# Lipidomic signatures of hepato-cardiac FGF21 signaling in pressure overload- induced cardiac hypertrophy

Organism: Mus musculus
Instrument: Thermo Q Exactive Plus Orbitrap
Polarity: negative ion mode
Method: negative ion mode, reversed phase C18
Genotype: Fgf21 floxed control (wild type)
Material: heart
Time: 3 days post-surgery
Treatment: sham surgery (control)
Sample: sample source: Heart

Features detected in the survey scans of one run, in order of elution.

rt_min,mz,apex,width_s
13.62,449.0235,8.0e4,234
13.62,665.0437,6.8e4,50
13.62,365.0046,6.6e4,25
13.64,750.5568,2.5e5,4
13.64,160.9726,2.1e5,13
13.64,782.6094,1.8e5,4
13.64,387.0268,1.4e5,221
13.64,830.6091,1.4e5,4
13.64,230.9882,1.2e5,24
13.64,845.6116,1.1e5,8
13.64,419.0328,1.1e5,55
13.64,910.6556,9.7e4,4
13.64,479.0337,9.1e4,77
13.64,515.0150,9.0e4,60
13.64,589.0318,7.8e4,95
13.64,565.0487,7.8e4,137
13.64,223.0193,7.5e4,58
13.64,257.0052,7.4e4,71
13.64,543.0464,7.3e4,51
13.64,565.0121,6.9e4,77
13.64,435.0077,6.6e4,37
13.65,192.9884,1.2e5,64
13.65,186.9978,1.2e5,101
13.65,1072.7384,1.1e5,4
13.65,358.9954,1.0e5,26
13.65,567.0280,7.9e4,43
13.65,417.0172,7.7e4,112
13.65,485.0246,7.4e4,23
13.65,870.6239,6.8e4,15
13.65,348.9934,6.8e4,26
13.65,174.9977,6.7e4,97
13.65,595.0227,6.4e4,21
13.67,871.6638,1.3e5,6
13.67,670.6001,1.3e5,4
13.67,921.5166,1.2e5,5
13.67,202.8563,1.1e5,7
13.68,726.5814,1.1e5,10
13.68,245.0041,7.8e4,8
13.68,742.5767,7.0e4,7
13.70,846.6515,2.0e5,5
13.70,433.0484,7.0e4,83
13.72,912.6714,1.7e5,6
13.72,547.0581,6.8e4,101
13.72,575.0528,6.5e4,48
13.73,1383.8733,2.7e5,3
13.73,656.5566,2.5e5,4
13.73,300.9919,1.0e5,74
13.73,561.0371,9.2e4,71
13.73,194.9233,8.7e4,117
13.73,159.8926,7.8e4,72
13.73,216.9923,7.8e4,47
13.73,473.0047,6.7e4,39
13.73,599.0348,6.4e4,11
13.74,776.5726,1.7e5,4
13.74,718.5093,1.6e5,3
13.74,152.9956,1.1e5,17
13.74,162.9976,1.1e5,108
13.74,214.9930,1.1e5,206
13.74,399.0266,9.0e4,43
13.74,435.0275,8.3e4,49
13.74,563.0159,6.8e4,38
13.74,249.0155,6.6e4,32
13.74,160.9784,6.6e4,13
13.75,198.8635,2.0e5,10
13.75,226.9944,1.6e5,96
13.75,259.9009,1.3e5,11
13.75,243.9528,1.2e5,9
13.75,368.9996,9.2e4,67
13.75,248.9990,7.3e4,34
13.75,418.9965,7.0e4,4
13.75,219.0043,6.5e4,59
13.76,243.8991,2.2e5,5
13.76,1004.7270,1.0e5,3
13.76,199.8502,9.7e4,11
13.76,219.8322,9.4e4,8
13.76,551.0333,9.1e4,108
13.76,161.9123,8.8e4,12
13.76,190.8582,8.2e4,7
13.76,244.8970,7.7e4,8
13.76,245.8946,7.6e4,5
13.76,340.9407,7.0e4,6
13.77,907.6947,2.8e5,7
13.80,785.6453,1.8e5,6
13.80,305.0232,9.7e4,51
13.81,993.6072,2.1e5,6
13.81,201.9399,1.8e5,117
13.81,946.6916,1.7e5,7
13.81,291.0075,1.6e5,223
13.81,782.6082,1.1e5,6
13.81,696.5071,8.8e4,10
13.81,467.0140,7.1e4,80
13.81,637.0498,7.0e4,14
13.81,415.0017,6.7e4,28
13.83,913.6636,2.8e5,6
13.83,785.6566,1.4e5,5
13.83,824.6191,1.4e5,4
13.83,874.6552,1.1e5,9
13.83,212.9971,1.1e5,7
13.83,593.0435,7.3e4,33
13.84,751.5667,2.2e5,8
13.84,1024.7390,1.3e5,6
13.84,401.0423,8.1e4,202
13.84,315.0078,8.1e4,126
13.84,848.6380,6.9e4,6
13.84,190.8874,6.7e4,76
13.84,164.8942,6.3e4,14
13.85,215.0130,6.5e4,72
13.87,640.5891,2.9e5,4
13.87,766.5665,2.6e5,3
13.87,1050.7544,8.0e4,5
13.87,245.0041,7.7e4,10
13.87,799.6067,7.7e4,3
13.89,860.6187,1.4e5,3
13.89,920.6761,8.3e4,8
13.91,824.6086,2.5e5,4
13.91,301.9559,7.2e4,15
13.94,792.5825,2.6e5,4
13.95,642.5606,2.9e5,4
13.97,259.9010,2.5e5,12
13.97,244.8970,2.5e5,11
13.97,245.8946,2.1e5,12
13.97,199.8502,2.1e5,13
13.97,217.8776,1.9e5,11
13.97,161.9124,1.4e5,13
13.97,720.5768,1.1e5,4
13.97,786.6029,7.7e4,7
13.97,236.9953,6.7e4,218
13.97,402.8814,6.3e4,11
13.98,798.5927,2.2e5,6
13.98,215.8453,1.5e5,16
13.98,256.9063,1.3e5,11
13.98,1055.7341,8.1e4,5
13.98,163.8390,7.7e4,10
13.98,157.8997,6.7e4,9
13.99,640.5894,2.6e5,3
13.99,219.8322,1.7e5,12
13.99,413.0059,7.3e4,58
13.99,701.6059,7.0e4,6
14.00,401.8811,1.7e5,12
14.00,243.9529,1.6e5,13
14.00,340.9409,1.0e5,8
14.00,905.5224,6.9e4,4
14.00,922.6930,6.4e4,6
14.01,704.6206,2.2e5,4
14.01,988.6775,1.5e5,3
14.01,893.6684,1.1e5,3
14.01,216.8797,6.4e4,13
14.03,171.8842,8.6e4,11
14.03,307.9044,7.2e4,27
14.03,219.8747,6.8e4,11
14.04,202.8563,1.9e5,12
14.04,1018.7429,1.2e5,3
14.04,192.8553,1.1e5,11
14.04,790.5876,9.5e4,3
14.04,277.8748,8.8e4,13
14.04,691.5678,7.9e4,5
14.05,746.5926,1.7e5,3
14.05,962.6874,1.6e5,5
14.05,190.8583,1.4e5,12
14.05,836.6177,1.3e5,4
14.05,900.6714,9.9e4,6
14.09,885.7076,1.7e5,5
14.11,1100.7696,2.3e5,3
14.11,695.5043,1.6e5,25
14.11,889.6747,1.1e5,13
14.11,194.9878,1.0e5,85
14.11,340.8601,7.1e4,36
14.12,876.6822,2.9e5,7
14.12,799.6607,2.8e5,5
14.12,1007.6229,2.5e5,6
14.12,862.6553,1.5e5,9
14.12,1000.7387,1.4e5,6
14.12,898.6920,9.0e4,9
14.12,931.6219,6.7e4,4
14.12,832.6086,6.7e4,40
14.14,220.8867,1.8e5,6
14.14,799.6729,1.6e5,6
14.15,874.6337,2.8e5,4
14.15,782.6071,2.4e5,4
14.15,872.6757,8.0e4,19
14.17,395.0152,6.4e4,57
14.18,888.6712,2.3e5,11
14.18,1026.7545,1.3e5,6
14.18,872.6396,1.1e5,18
14.22,804.6035,1.4e5,3
14.22,771.6393,1.4e5,5
14.22,810.6394,1.1e5,4
14.22,1033.7492,9.4e4,5
14.22,190.9928,6.5e4,46
14.23,698.6308,2.7e5,5
14.23,1076.7695,1.5e5,6
14.23,812.6080,9.6e4,4
14.23,938.6864,8.2e4,7
14.23,245.0042,7.7e4,19
14.25,620.5906,2.5e5,3
14.25,218.9880,1.5e5,64
14.25,207.1382,1.0e5,66
14.25,431.0326,1.0e5,11
14.25,353.0047,9.6e4,104
14.25,238.9946,8.5e4,24
